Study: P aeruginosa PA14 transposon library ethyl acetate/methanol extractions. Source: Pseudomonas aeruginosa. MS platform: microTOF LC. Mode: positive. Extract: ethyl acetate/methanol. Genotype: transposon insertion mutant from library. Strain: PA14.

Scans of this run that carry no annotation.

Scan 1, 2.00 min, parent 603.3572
130.054; 3%
136.081; 7%
147.078; 11%
169.136; 17%
197.133; 33%
233.135; 10%
244.135; 100%
245.135; 7%
261.131; 13%
360.192; 5%
407.192; 9%

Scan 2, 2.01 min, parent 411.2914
70.073; 17%
72.083; 5%
116.077; 22%
143.152; 9%
171.152; 17%
213.126; 100%
214.135; 6%
215.137; 9%
251.061; 5%
286.705; 5%
312.198; 8%
313.137; 6%
349.152; 5%
390.181; 5%

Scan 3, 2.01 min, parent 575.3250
70.071; 16%
120.082; 27%
211.146; 15%
217.135; 76%
226.124; 53%
230.117; 31%
245.133; 57%
246.125; 15%
266.128; 18%
314.139; 25%
331.164; 45%
332.162; 15%
428.219; 100%
429.216; 21%

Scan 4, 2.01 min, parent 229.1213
84.046; 8%
114.060; 10%
125.076; 27%
126.084; 7%
153.107; 9%
162.113; 5%
181.103; 100%
182.102; 15%
201.098; 10%
212.045; 7%
227.089; 6%

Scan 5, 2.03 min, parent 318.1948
70.069; 17%
84.086; 22%
120.084; 25%
125.077; 29%
130.072; 14%
147.114; 17%
153.102; 30%
173.134; 11%
181.104; 21%
227.124; 58%
244.171; 27%
255.118; 16%
300.173; 100%
301.173; 17%

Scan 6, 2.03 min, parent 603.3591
136.080; 5%
147.080; 10%
169.138; 11%
197.133; 20%
227.107; 4%
233.132; 6%
244.135; 100%
245.135; 10%
261.126; 5%
360.194; 5%
407.197; 11%
504.251; 4%

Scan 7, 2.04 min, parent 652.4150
181.104; 7%
208.112; 11%
209.104; 5%
211.147; 6%
217.122; 22%
226.122; 8%
276.176; 6%
314.177; 100%
315.179; 13%
321.196; 8%
322.182; 10%
339.205; 19%
340.214; 5%
634.362; 9%

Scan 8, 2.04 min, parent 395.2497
70.068; 16%
86.100; 15%
110.075; 74%
120.087; 28%
155.095; 88%
199.108; 18%
209.095; 22%
217.123; 56%
249.106; 32%
266.129; 100%
267.133; 19%
322.176; 18%
328.152; 14%
345.165; 23%

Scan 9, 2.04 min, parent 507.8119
70.068; 21%
155.096; 30%
213.127; 17%
217.122; 100%
237.129; 23%
246.126; 28%
249.114; 19%
266.133; 32%
300.144; 19%
314.177; 84%
345.174; 29%
346.156; 33%
363.182; 66%
474.215; 67%

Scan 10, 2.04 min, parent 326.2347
70.070; 54%
146.027; 19%
180.116; 32%
181.104; 44%
183.153; 100%
184.161; 17%
208.113; 48%
209.096; 21%
213.126; 33%
215.146; 56%
229.160; 63%
276.176; 37%
321.197; 25%
322.180; 24%

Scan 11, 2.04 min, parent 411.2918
70.069; 8%
116.078; 17%
125.077; 6%
129.108; 7%
136.088; 7%
171.154; 13%
185.096; 7%
194.110; 10%
213.127; 100%
243.106; 7%
266.118; 7%
280.106; 7%
285.821; 8%
386.225; 7%

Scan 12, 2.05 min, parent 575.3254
86.104; 17%
183.156; 17%
197.132; 22%
217.135; 68%
218.139; 25%
226.128; 27%
230.116; 20%
244.140; 48%
245.136; 59%
314.138; 18%
323.172; 18%
331.159; 35%
332.164; 37%
428.221; 100%

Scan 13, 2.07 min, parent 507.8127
70.068; 13%
110.076; 12%
155.098; 14%
217.122; 100%
266.133; 37%
296.164; 15%
314.177; 57%
328.157; 13%
345.173; 18%
346.157; 19%
363.185; 28%
473.227; 12%
474.216; 23%
491.240; 14%

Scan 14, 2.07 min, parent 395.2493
70.069; 16%
110.075; 78%
155.097; 91%
156.097; 12%
183.153; 16%
211.153; 12%
217.123; 81%
221.106; 12%
249.103; 80%
266.130; 100%
314.179; 15%
328.149; 18%
345.175; 18%
363.185; 15%

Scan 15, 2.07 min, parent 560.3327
168.072; 4%
185.097; 5%
203.107; 33%
217.124; 100%
218.127; 8%
231.104; 44%
232.103; 5%
330.210; 5%

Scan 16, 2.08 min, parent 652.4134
181.109; 6%
208.115; 7%
209.096; 7%
211.150; 9%
217.123; 29%
226.123; 5%
294.182; 4%
314.179; 100%
315.180; 15%
321.200; 7%
322.184; 13%
339.207; 16%
419.244; 5%
634.360; 10%

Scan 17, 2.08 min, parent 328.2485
70.071; 21%
180.115; 16%
181.098; 11%
183.148; 24%
185.166; 20%
191.035; 10%
209.095; 14%
211.146; 13%
213.136; 15%
214.130; 12%
215.143; 37%
226.158; 16%
229.163; 100%
230.161; 29%

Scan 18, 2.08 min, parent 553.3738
70.071; 5%
147.080; 13%
183.152; 13%
184.114; 4%
201.129; 6%
211.149; 23%
212.109; 14%
229.157; 8%
230.122; 7%
244.135; 100%
245.138; 8%
310.215; 4%
327.169; 7%
343.197; 5%

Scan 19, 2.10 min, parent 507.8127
110.075; 20%
155.097; 26%
191.083; 26%
217.121; 100%
235.125; 22%
266.129; 50%
300.145; 16%
314.176; 48%
328.183; 18%
345.170; 17%
346.159; 37%
363.178; 36%
473.235; 16%
474.214; 28%

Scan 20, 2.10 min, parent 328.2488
70.069; 9%
72.088; 10%
86.099; 11%
112.088; 5%
170.139; 6%
181.097; 5%
183.152; 14%
191.040; 6%
207.099; 6%
215.143; 33%
226.123; 5%
229.158; 100%
230.163; 9%
276.182; 8%

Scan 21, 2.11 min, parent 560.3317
141.108; 14%
168.072; 7%
169.099; 19%
183.153; 8%
199.115; 8%
203.105; 34%
211.148; 7%
217.124; 100%
218.119; 20%
231.100; 56%
232.096; 8%
245.112; 29%
246.127; 12%
330.204; 10%

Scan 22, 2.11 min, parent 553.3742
86.098; 3%
147.079; 10%
183.153; 6%
197.128; 3%
211.148; 20%
227.105; 6%
229.162; 4%
244.133; 100%
245.136; 11%
310.219; 5%

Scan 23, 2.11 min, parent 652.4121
180.126; 6%
183.154; 6%
208.113; 10%
217.120; 28%
218.127; 6%
276.170; 9%
314.174; 100%
315.180; 13%
321.204; 5%
322.187; 9%
339.205; 17%
427.254; 4%
634.362; 8%
635.361; 6%

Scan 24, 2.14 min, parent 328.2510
70.070; 17%
72.082; 5%
86.101; 6%
98.061; 5%
116.077; 10%
146.033; 5%
169.137; 15%
183.154; 7%
190.034; 4%
211.146; 4%
215.143; 100%
216.148; 18%
229.158; 44%
304.173; 4%

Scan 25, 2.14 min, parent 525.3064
146.026; 9%
147.080; 25%
183.150; 14%
211.160; 9%
217.124; 29%
227.101; 21%
232.102; 11%
244.133; 100%
245.130; 13%
263.141; 9%
316.145; 10%
318.188; 9%
412.655; 8%
454.248; 8%

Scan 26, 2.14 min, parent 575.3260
84.046; 13%
213.127; 12%
216.099; 13%
217.137; 72%
226.121; 27%
229.159; 13%
245.134; 27%
314.143; 18%
331.173; 62%
332.173; 19%
362.167; 11%
428.215; 100%
470.237; 11%
575.318; 17%

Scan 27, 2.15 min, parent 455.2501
72.083; 5%
84.048; 7%
102.060; 14%
181.101; 44%
182.104; 6%
183.115; 100%
184.120; 6%
209.095; 27%
211.114; 6%
217.106; 4%
226.119; 5%
229.125; 20%
245.132; 9%
314.775; 4%

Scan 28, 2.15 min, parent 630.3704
129.105; 5%
147.079; 12%
227.106; 8%
240.139; 4%
244.134; 100%
245.134; 13%
359.208; 6%
369.197; 5%
387.200; 9%
391.204; 9%
392.208; 4%
484.258; 6%

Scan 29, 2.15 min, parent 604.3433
136.078; 34%
169.137; 71%
197.135; 75%
227.107; 61%
233.134; 30%
244.135; 54%
245.119; 55%
261.128; 100%
326.176; 45%
327.174; 39%
360.196; 48%
441.230; 40%
461.235; 24%
489.234; 53%

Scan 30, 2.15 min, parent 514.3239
155.086; 40%
159.080; 14%
169.136; 26%
187.077; 18%
197.133; 37%
229.165; 9%
243.141; 20%
244.134; 12%
284.128; 78%
302.136; 15%
318.162; 12%
415.221; 100%
416.223; 22%
477.195; 10%

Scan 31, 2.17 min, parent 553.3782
70.070; 3%
147.081; 15%
169.137; 4%
183.153; 14%
211.149; 26%
227.108; 7%
244.136; 100%
245.136; 12%
310.218; 6%
343.202; 3%

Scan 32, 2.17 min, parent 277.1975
70.069; 53%
84.046; 49%
86.101; 12%
98.063; 16%
130.054; 14%
137.073; 14%
147.079; 27%
169.136; 41%
183.154; 100%
184.155; 18%
211.149; 72%
212.153; 17%
227.107; 30%
244.135; 26%

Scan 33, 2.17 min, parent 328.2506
70.068; 29%
86.100; 6%
118.091; 6%
151.130; 5%
161.027; 6%
169.137; 15%
172.043; 6%
181.102; 9%
215.142; 100%
216.145; 12%
217.136; 7%
227.132; 7%
229.155; 38%
230.158; 7%

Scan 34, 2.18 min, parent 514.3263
155.087; 36%
169.136; 16%
187.076; 17%
197.134; 25%
243.142; 19%
244.138; 11%
254.153; 11%
256.133; 19%
284.128; 95%
285.134; 26%
302.138; 13%
383.195; 11%
415.225; 100%
416.224; 15%

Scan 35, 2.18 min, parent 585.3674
101.076; 19%
183.152; 33%
198.133; 24%
211.150; 51%
226.122; 96%
241.090; 19%
258.113; 28%
339.214; 22%
355.164; 60%
357.177; 40%
375.191; 24%
468.245; 19%
472.243; 100%
473.243; 19%

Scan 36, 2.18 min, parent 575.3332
120.086; 28%
198.126; 12%
217.136; 81%
218.144; 15%
226.124; 33%
234.115; 10%
244.136; 16%
245.131; 46%
323.177; 26%
331.171; 29%
410.204; 10%
428.218; 100%
429.218; 17%
530.299; 12%

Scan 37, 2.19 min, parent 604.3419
136.082; 31%
169.139; 60%
197.132; 35%
227.107; 79%
233.131; 58%
244.139; 19%
245.121; 18%
261.129; 99%
326.174; 100%
360.199; 53%
361.190; 23%
441.234; 35%
461.241; 16%
489.237; 48%

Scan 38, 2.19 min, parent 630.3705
129.106; 10%
147.082; 16%
240.138; 7%
244.133; 100%
245.137; 14%
246.140; 7%
337.199; 6%
351.203; 7%
369.194; 18%
387.200; 6%
391.203; 15%
415.227; 10%
419.200; 8%
484.259; 7%

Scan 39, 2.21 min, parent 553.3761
147.080; 21%
169.139; 4%
183.154; 18%
211.148; 29%
212.118; 6%
227.110; 9%
229.157; 4%
244.135; 100%
245.136; 19%
292.205; 5%
310.214; 7%
343.204; 4%
407.271; 4%
440.254; 6%

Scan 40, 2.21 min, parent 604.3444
116.077; 13%
136.081; 34%
169.139; 46%
197.133; 37%
227.106; 66%
229.121; 14%
233.133; 53%
245.118; 16%
261.128; 92%
262.128; 15%
326.176; 100%
360.195; 48%
441.235; 21%
489.235; 51%

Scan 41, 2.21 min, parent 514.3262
155.087; 51%
169.138; 28%
183.149; 22%
187.070; 35%
197.131; 42%
229.160; 40%
243.141; 51%
256.134; 21%
261.147; 20%
284.130; 100%
383.193; 23%
397.210; 24%
415.224; 92%
416.223; 31%

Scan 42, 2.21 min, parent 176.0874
69.005; 3%
120.057; 4%
121.046; 3%
130.069; 22%
131.071; 5%
134.065; 13%
158.063; 9%
159.072; 100%
160.076; 16%
174.094; 6%

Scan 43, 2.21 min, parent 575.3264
115.090; 10%
120.088; 33%
198.128; 12%
216.104; 16%
217.137; 50%
218.149; 10%
226.123; 30%
234.112; 13%
245.136; 62%
246.131; 9%
331.161; 52%
342.192; 9%
428.216; 100%
429.221; 28%

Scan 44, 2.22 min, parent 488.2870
70.068; 15%
98.061; 17%
136.079; 12%
147.081; 14%
195.112; 13%
211.146; 15%
212.147; 14%
217.137; 42%
218.140; 10%
229.155; 11%
244.133; 100%
245.124; 39%
279.136; 17%
341.187; 96%

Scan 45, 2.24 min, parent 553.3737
70.070; 9%
147.080; 12%
183.151; 16%
211.147; 41%
213.129; 12%
227.100; 8%
229.160; 35%
230.118; 12%
244.135; 100%
245.121; 24%
309.160; 8%
310.206; 7%
343.198; 10%
440.255; 9%

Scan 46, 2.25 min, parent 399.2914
70.069; 13%
86.098; 6%
112.095; 6%
126.077; 6%
126.127; 7%
141.107; 7%
143.122; 10%
211.142; 10%
213.102; 7%
227.170; 6%
229.160; 100%
230.157; 11%
242.123; 7%
255.168; 6%

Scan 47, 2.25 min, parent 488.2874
70.065; 9%
120.085; 21%
147.076; 17%
148.078; 9%
211.143; 10%
213.132; 7%
217.141; 58%
229.121; 13%
244.136; 74%
245.128; 51%
246.138; 18%
324.159; 8%
341.187; 100%
342.192; 19%

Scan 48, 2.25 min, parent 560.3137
141.108; 12%
169.102; 19%
217.139; 9%
227.110; 4%
245.119; 100%
246.122; 8%
270.166; 4%
298.157; 5%
316.173; 10%
360.193; 3%
392.183; 9%
393.183; 3%
489.244; 4%

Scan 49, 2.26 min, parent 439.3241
70.066; 14%
98.061; 12%
114.094; 9%
126.062; 9%
167.051; 9%
183.149; 100%
200.144; 9%
211.148; 68%
213.126; 58%
214.132; 8%
218.131; 9%
229.159; 44%
326.214; 45%
384.173; 10%

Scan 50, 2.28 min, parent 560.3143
70.069; 3%
120.088; 4%
141.107; 13%
169.101; 28%
217.136; 6%
245.119; 100%
246.119; 8%
316.171; 6%
392.187; 8%

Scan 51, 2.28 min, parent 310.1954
70.069; 33%
84.083; 41%
101.114; 12%
120.090; 20%
121.088; 12%
130.087; 12%
147.114; 23%
165.105; 17%
181.102; 25%
209.131; 36%
217.134; 59%
226.167; 14%
244.169; 100%
300.175; 16%

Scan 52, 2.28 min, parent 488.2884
70.070; 14%
98.067; 15%
120.085; 29%
147.079; 21%
211.148; 16%
213.132; 9%
217.135; 84%
218.144; 18%
233.128; 10%
244.136; 100%
245.128; 49%
261.131; 11%
341.183; 76%
342.188; 11%

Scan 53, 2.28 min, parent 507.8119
110.075; 19%
181.105; 28%
217.121; 100%
227.116; 19%
266.131; 21%
300.141; 19%
314.174; 62%
328.697; 18%
337.190; 17%
345.170; 19%
346.148; 17%
363.200; 19%
446.216; 24%
474.223; 24%

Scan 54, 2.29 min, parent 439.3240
70.081; 9%
84.046; 8%
86.099; 16%
110.077; 8%
116.073; 12%
120.076; 8%
181.073; 9%
183.152; 64%
211.147; 100%
212.156; 11%
213.129; 24%
229.158; 41%
230.164; 24%
326.214; 54%

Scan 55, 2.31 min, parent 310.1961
70.069; 32%
84.084; 18%
104.058; 35%
120.085; 27%
129.107; 15%
130.088; 13%
147.117; 39%
209.133; 11%
217.141; 32%
218.142; 18%
226.160; 13%
244.169; 100%
263.143; 13%
300.183; 20%

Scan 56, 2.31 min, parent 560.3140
120.085; 5%
141.107; 11%
169.103; 31%
217.135; 8%
245.119; 100%
246.123; 9%
298.159; 3%
316.167; 3%
392.183; 5%

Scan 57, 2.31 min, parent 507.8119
110.075; 40%
217.121; 100%
218.122; 26%
235.121; 33%
237.124; 35%
263.141; 30%
266.132; 46%
267.127; 26%
314.177; 55%
327.165; 27%
346.152; 29%
363.182; 70%
474.221; 31%
491.291; 26%

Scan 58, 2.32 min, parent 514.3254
70.068; 4%
159.080; 12%
183.156; 5%
187.075; 7%
229.159; 100%
230.164; 11%
284.132; 5%

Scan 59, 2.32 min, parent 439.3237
70.068; 7%
108.082; 6%
183.150; 100%
211.148; 80%
212.153; 7%
213.132; 7%
215.138; 6%
229.159; 72%
230.159; 8%
235.122; 6%
237.150; 6%
324.232; 12%
326.210; 37%
327.220; 14%

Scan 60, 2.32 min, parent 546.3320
127.095; 13%
136.080; 15%
144.130; 12%
159.100; 18%
213.096; 11%
226.139; 12%
229.153; 15%
233.133; 100%
261.129; 42%
268.172; 25%
273.115; 15%
279.144; 24%
336.142; 14%
376.198; 12%

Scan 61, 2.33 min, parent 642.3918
70.068; 11%
143.123; 7%
198.129; 16%
213.093; 8%
226.123; 85%
227.126; 18%
229.152; 7%
258.109; 15%
355.166; 39%
356.167; 8%
357.176; 13%
455.220; 16%
472.244; 100%
473.241; 15%

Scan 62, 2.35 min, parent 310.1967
70.070; 37%
84.082; 31%
104.057; 19%
120.085; 27%
129.108; 8%
130.091; 29%
147.117; 41%
217.138; 55%
218.142; 9%
226.157; 17%
227.147; 10%
244.170; 100%
245.161; 8%
300.175; 16%

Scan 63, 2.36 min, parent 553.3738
86.100; 8%
184.112; 11%
195.082; 13%
211.149; 17%
212.108; 19%
213.113; 6%
229.159; 100%
267.142; 13%
292.130; 10%
309.153; 17%
325.192; 21%
343.202; 15%
423.232; 8%
440.254; 20%

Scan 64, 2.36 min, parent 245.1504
70.071; 10%
91.059; 9%
98.066; 16%
105.075; 11%
120.087; 42%
127.081; 9%
131.049; 9%
137.078; 10%
154.077; 100%
155.084; 32%
159.065; 18%
172.115; 21%
173.117; 11%
175.063; 11%

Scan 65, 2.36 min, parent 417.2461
70.068; 12%
86.104; 10%
116.081; 9%
120.083; 25%
127.092; 51%
128.098; 14%
147.114; 9%
155.086; 100%
202.117; 7%
216.128; 16%
217.141; 15%
230.154; 8%
244.169; 8%
245.136; 17%

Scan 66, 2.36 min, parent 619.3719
104.056; 7%
147.114; 12%
211.148; 8%
213.133; 6%
217.138; 7%
226.158; 19%
229.102; 15%
244.171; 100%
245.113; 9%
246.151; 6%
302.149; 6%
358.160; 11%
376.173; 20%
391.238; 13%

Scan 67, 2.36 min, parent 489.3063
116.072; 13%
136.080; 23%
154.075; 12%
183.151; 60%
211.148; 43%
217.130; 11%
233.134; 100%
234.139; 14%
245.131; 27%
261.130; 27%
263.144; 9%
279.140; 31%
374.215; 12%
376.194; 19%

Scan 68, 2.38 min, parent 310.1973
70.070; 26%
104.057; 14%
120.084; 20%
129.105; 12%
130.090; 14%
147.118; 31%
209.135; 6%
217.138; 38%
218.143; 6%
226.159; 16%
227.143; 7%
244.170; 100%
245.146; 6%
300.177; 23%

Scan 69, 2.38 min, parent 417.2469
70.069; 4%
103.059; 5%
113.075; 5%
116.075; 10%
120.086; 21%
127.092; 56%
128.091; 5%
155.085; 100%
156.090; 10%
217.136; 13%
245.138; 6%
263.142; 17%
274.164; 10%
302.151; 4%

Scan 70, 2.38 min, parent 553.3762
70.068; 5%
183.150; 12%
184.113; 7%
195.080; 6%
211.149; 13%
212.108; 36%
229.160; 100%
230.160; 6%
239.140; 7%
325.188; 19%
326.180; 10%
343.203; 6%
422.239; 5%
440.254; 11%

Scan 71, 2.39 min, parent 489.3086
70.070; 19%
116.075; 12%
136.081; 45%
183.153; 58%
184.154; 12%
211.149; 51%
212.153; 9%
233.132; 100%
234.135; 12%
261.127; 77%
262.125; 7%
263.141; 15%
279.142; 22%
376.193; 9%

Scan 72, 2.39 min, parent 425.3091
70.073; 15%
86.101; 6%
169.138; 76%
170.141; 11%
183.155; 38%
184.156; 4%
197.133; 45%
211.148; 100%
212.155; 11%
215.143; 26%
229.166; 11%
292.203; 6%
310.212; 8%
312.198; 9%

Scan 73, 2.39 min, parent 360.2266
70.065; 10%
86.100; 18%
100.079; 7%
120.088; 10%
130.095; 8%
201.124; 8%
203.110; 8%
213.132; 10%
217.137; 15%
226.163; 8%
228.147; 8%
229.161; 100%
230.160; 21%
248.171; 7%

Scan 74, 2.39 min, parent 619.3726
120.085; 7%
121.088; 7%
183.098; 6%
201.117; 6%
217.141; 17%
226.157; 7%
229.100; 30%
230.105; 8%
231.117; 7%
244.170; 100%
376.178; 25%
391.239; 23%
488.294; 10%
489.281; 9%

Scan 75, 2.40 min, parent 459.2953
70.068; 14%
108.062; 5%
151.091; 5%
157.106; 9%
169.141; 18%
179.084; 5%
197.133; 9%
201.119; 6%
229.158; 13%
263.145; 100%
264.133; 5%
349.200; 6%
360.197; 69%
361.196; 14%

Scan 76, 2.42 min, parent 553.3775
167.085; 7%
183.154; 8%
184.114; 7%
211.149; 14%
212.108; 42%
229.160; 100%
230.162; 11%
239.146; 7%
267.139; 8%
309.152; 15%
325.191; 16%
326.183; 8%
343.202; 10%
440.253; 17%

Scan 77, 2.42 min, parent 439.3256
70.073; 11%
86.102; 8%
98.062; 10%
116.073; 11%
126.062; 7%
183.154; 62%
195.113; 5%
211.149; 71%
212.143; 5%
229.159; 100%
230.162; 7%
324.235; 7%
326.211; 98%
327.218; 9%

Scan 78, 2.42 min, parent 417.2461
70.069; 15%
72.083; 9%
120.086; 12%
127.092; 81%
128.095; 21%
147.075; 9%
155.086; 100%
156.093; 21%
173.095; 10%
185.172; 10%
217.137; 17%
222.093; 9%
250.042; 10%
314.153; 9%

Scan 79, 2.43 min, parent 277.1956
70.069; 56%
86.100; 45%
125.076; 34%
150.056; 15%
167.085; 100%
183.153; 54%
184.115; 14%
195.083; 26%
211.153; 23%
212.108; 52%
220.150; 20%
229.158; 58%
239.141; 18%
264.139; 22%

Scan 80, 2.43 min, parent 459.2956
70.071; 7%
98.065; 4%
120.088; 5%
167.123; 6%
169.138; 29%
195.120; 7%
197.134; 13%
217.146; 5%
229.157; 5%
263.144; 100%
264.147; 20%
348.205; 5%
360.198; 76%
361.199; 27%

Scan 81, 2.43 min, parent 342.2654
70.069; 36%
86.103; 9%
140.153; 17%
143.091; 8%
167.077; 7%
183.154; 21%
209.095; 7%
229.157; 100%
230.165; 17%
258.171; 8%
261.129; 8%
267.127; 8%
273.098; 10%
316.168; 7%

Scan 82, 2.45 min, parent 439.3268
70.070; 5%
86.100; 7%
98.064; 4%
126.059; 4%
183.154; 34%
211.147; 32%
229.159; 100%
230.161; 8%
326.213; 50%
327.215; 9%

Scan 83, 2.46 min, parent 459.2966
70.071; 4%
72.082; 4%
98.062; 4%
167.118; 4%
169.137; 36%
195.119; 4%
197.134; 13%
229.160; 3%
251.140; 3%
263.144; 100%
264.146; 15%
360.195; 55%
361.197; 12%

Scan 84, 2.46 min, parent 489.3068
102.059; 21%
120.085; 39%
136.081; 58%
183.161; 26%
201.119; 23%
211.148; 42%
212.110; 19%
217.129; 36%
229.161; 65%
233.131; 82%
245.134; 100%
261.124; 53%
263.138; 54%
279.142; 19%

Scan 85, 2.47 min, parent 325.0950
101.031; 9%
115.070; 10%
128.055; 18%
146.035; 23%
151.185; 17%
162.024; 9%
172.047; 64%
173.053; 9%
175.089; 11%
180.052; 13%
190.036; 100%
192.028; 13%
211.095; 16%
219.054; 9%

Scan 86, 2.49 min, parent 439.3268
70.069; 9%
86.101; 9%
98.066; 4%
126.060; 4%
183.153; 35%
211.148; 35%
212.152; 3%
229.160; 100%
230.162; 9%
326.212; 64%
327.215; 11%

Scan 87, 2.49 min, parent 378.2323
70.068; 38%
86.102; 44%
157.065; 54%
167.085; 100%
175.075; 21%
184.110; 79%
201.129; 16%
211.109; 19%
212.106; 54%
229.155; 100%
230.106; 16%
298.144; 17%
309.151; 44%
326.174; 17%

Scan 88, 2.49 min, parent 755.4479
167.085; 9%
184.113; 11%
195.080; 7%
212.107; 81%
213.113; 8%
229.159; 100%
230.160; 13%
316.149; 8%
343.198; 13%
413.206; 8%
423.230; 9%
440.255; 100%
441.254; 15%
527.249; 8%

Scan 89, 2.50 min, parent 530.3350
70.071; 8%
127.086; 10%
155.087; 32%
183.150; 8%
217.136; 11%
229.156; 100%
230.166; 8%
245.127; 5%
284.132; 7%
286.183; 20%
302.143; 10%
365.185; 6%
383.237; 7%
393.221; 13%

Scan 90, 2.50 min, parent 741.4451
70.068; 10%
155.087; 17%
183.155; 18%
217.134; 15%
230.118; 100%
252.141; 9%
284.142; 9%
302.150; 14%
337.227; 30%
365.219; 22%
366.226; 12%
400.198; 13%
484.297; 24%
512.292; 31%

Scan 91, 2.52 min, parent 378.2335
70.069; 24%
86.101; 54%
125.076; 17%
157.066; 42%
167.087; 29%
175.076; 23%
183.154; 16%
184.112; 21%
195.079; 28%
203.071; 25%
212.109; 49%
229.160; 100%
270.152; 15%
309.154; 25%
